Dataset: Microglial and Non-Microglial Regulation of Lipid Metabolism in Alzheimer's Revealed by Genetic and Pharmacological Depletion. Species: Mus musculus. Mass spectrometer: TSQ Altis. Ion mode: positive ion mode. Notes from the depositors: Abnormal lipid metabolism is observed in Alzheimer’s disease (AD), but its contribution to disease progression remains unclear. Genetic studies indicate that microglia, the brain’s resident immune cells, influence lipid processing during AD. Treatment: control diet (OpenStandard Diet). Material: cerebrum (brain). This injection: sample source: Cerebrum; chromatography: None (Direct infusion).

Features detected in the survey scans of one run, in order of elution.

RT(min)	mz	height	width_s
0.06	687.8	6.1e4	4
0.09	640.7	5.0e4	6
0.09	841.0	4.8e4	4
0.09	554.7	4.6e4	7
0.11	761.0	5.3e4	3
0.11	780.9	5.0e4	4
0.14	790.3	8.4e4	7
0.15	573.1	5.8e4	3
